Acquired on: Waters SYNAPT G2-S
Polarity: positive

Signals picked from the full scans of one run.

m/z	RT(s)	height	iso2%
288.921	306	3.8e2	-
177.103	306	3.5e2	-
206.949	306	2.2e2	-
214.918	309	1.0e3	-
309.937	309	9.3e2	-
257.967	309	2.8e2	-
173.930	309	2.8e2	-
198.940	309	1.7e2	-
167.917	314	1.5e3	-
236.938	314	1.2e3	-
425.140	314	1.1e3	-
286.920	314	9.0e2	-
153.022	314	4.6e2	-
156.042	314	4.5e2	-
261.128	314	4.3e2	-
290.857	314	4.1e2	-
239.058	317	1.9e3	-
177.055	317	1.6e3	-
528.070	317	1.4e3	-
112.956	317	1.3e3	-
245.078	317	9.2e2	-
107.049	317	4.0e2	-
188.937	317	3.2e2	-
152.983	317	2.7e2	-
250.900	321	1.3e3	-
401.176	321	1.2e3	-
130.967	321	1.2e3	-
287.916	321	5.1e2	-
110.009	321	4.8e2	-
149.907	321	3.8e2	-
410.149	321	3.4e2	-
135.992	321	3.3e2	-
173.095	321	2.2e2	-
273.113	321	2.1e2	-
313.880	321	1.8e2	-
192.949	325	1.3e3	-
209.940	325	1.1e3	-
331.209	325	7.6e2	-
142.967	325	6.8e2	-
184.885	325	6.7e2	-
137.096	325	6.1e2	-
156.890	325	5.6e2	-
237.934	325	4.1e2	-
193.916	325	3.8e2	-
189.128	325	2.3e2	-
307.862	325	2.1e2	-
393.149	329	1.4e3	-
181.933	329	9.7e2	-
305.186	329	8.8e2	-
195.137	329	6.9e2	-
187.126	329	4.0e2	-
310.935	329	2.0e2	-
345.188	334	9.8e2	-
130.050	334	7.8e2	-
433.138	334	4.5e2	-
213.921	334	3.4e2	-
131.951	337	5.8e2	-
246.894	337	2.6e2	-
269.137	342	1.6e3	-
486.232	345	1.3e3	-
253.140	345	1.3e3	-
307.152	345	9.1e2	-
149.060	345	7.0e2	-
549.265	345	6.5e2	-
157.102	349	1.9e3	-
129.070	349	1.5e3	-
205.087	349	1.2e3	-
155.086	349	1.2e3	-
196.976	349	1.2e3	-
217.084	349	9.7e2	-
209.117	349	9.0e2	-
153.070	349	7.0e2	-
170.997	349	5.2e2	-
231.099	349	4.3e2	-
479.151	354	1.5e3	-
265.141	354	1.4e3	-
245.117	354	1.2e3	-
203.107	354	1.0e3	-
407.166	357	1.7e3	-
180.101	357	1.7e3	-
203.071	357	1.4e3	-
201.128	357	1.2e3	-
427.156	357	9.7e2	-
221.116	357	9.2e2	-
219.138	357	8.3e2	-
187.112	357	4.7e2	-
377.195	362	1.5e3	-
345.206	362	9.7e2	-
167.106	362	9.6e2	-
483.147	362	9.0e2	-
236.168	362	8.8e2	-
179.066	362	5.4e2	-
163.076	365	1.6e3	-
119.086	365	1.2e3	-
499.214	365	1.1e3	-
237.185	365	9.3e2	-
256.214	365	6.9e2	-
291.121	370	1.8e3	-
189.090	370	1.7e3	-
399.199	370	1.7e3	-
187.148	370	1.5e3	-
235.095	370	1.1e3	-
107.086	370	1.0e3	-
527.245	370	9.9e2	-
118.065	370	9.9e2	-
450.176	370	9.5e2	-
166.085	370	9.5e2	-
153.022	370	8.3e2	-
135.080	370	8.1e2	-
311.145	370	7.7e2	-
447.158	370	7.4e2	-
414.271	370	7.2e2	-
191.070	370	5.8e2	-
281.135	374	1.7e3	-
315.176	374	1.6e3	-
433.145	374	1.6e3	-
295.206	374	1.3e3	-
321.168	374	1.0e3	-
429.172	374	1.0e3	-
203.143	374	8.3e2	-
239.089	374	7.1e2	-
359.109	374	7.0e2	-
259.132	374	6.9e2	-
185.115	374	6.3e2	-
245.154	377	1.6e3	-
549.228	377	1.5e3	-
323.146	377	1.4e3	-
233.117	377	1.4e3	-
283.150	377	1.3e3	-
415.193	377	1.3e3	-
177.128	377	9.3e2	-
171.117	377	9.0e2	-
325.162	377	6.7e2	-
555.276	377	6.5e2	-
351.215	377	6.4e2	-
379.174	377	5.4e2	-
491.156	377	4.4e2	-
483.219	382	1.5e3	-
274.144	382	1.5e3	-
397.146	382	1.4e3	-
475.190	382	1.2e3	-
277.178	382	1.0e3	-
509.233	382	8.6e2	-
497.195	382	8.1e2	-
175.074	382	7.3e2	-
152.986	382	6.1e2	-
237.148	386	1.8e3	-
319.152	386	1.5e3	-
307.153	386	1.3e3	-
147.080	386	1.2e3	-
409.183	386	1.2e3	-
481.204	386	1.2e3	-
214.987	386	9.3e2	-
137.133	386	8.9e2	-
173.096	386	7.6e2	-
397.183	386	7.4e2	-
130.050	386	7.0e2	-
367.172	386	6.8e2	-
189.128	386	6.7e2	-
260.132	386	6.1e2	-
395.165	391	1.8e3	-
135.117	391	1.5e3	-
137.060	391	1.5e3	-
449.178	391	1.3e3	-
275.162	391	1.3e3	-
277.216	391	1.2e3	-
425.177	391	1.2e3	-
293.173	391	1.2e3	-
239.162	391	9.3e2	-
249.147	391	8.3e2	-
551.244	391	8.3e2	-
257.152	391	7.8e2	-
205.122	391	7.8e2	-
241.196	391	5.8e2	-
379.133	391	5.3e2	-
393.188	391	5.1e2	-
427.195	394	1.9e3	-
553.260	394	1.6e3	-
261.147	394	1.3e3	-
417.153	394	1.1e3	-
440.196	394	9.6e2	-
109.101	394	9.2e2	-
411.198	394	8.1e2	-
163.112	394	6.4e2	-
337.200	394	5.1e2	-
263.163	399	1.4e3	-
235.170	399	1.3e3	-
521.271	399	1.2e3	-
339.177	399	1.2e3	-
291.157	399	9.7e2	-
159.080	399	8.8e2	-
175.112	399	8.5e2	-
385.182	399	8.1e2	-
407.202	399	7.8e2	-
217.158	403	1.2e3	-
193.122	403	9.3e2	-
539.279	403	8.2e2	-
303.158	403	8.1e2	-
251.163	403	8.0e2	-
335.184	403	7.2e2	-
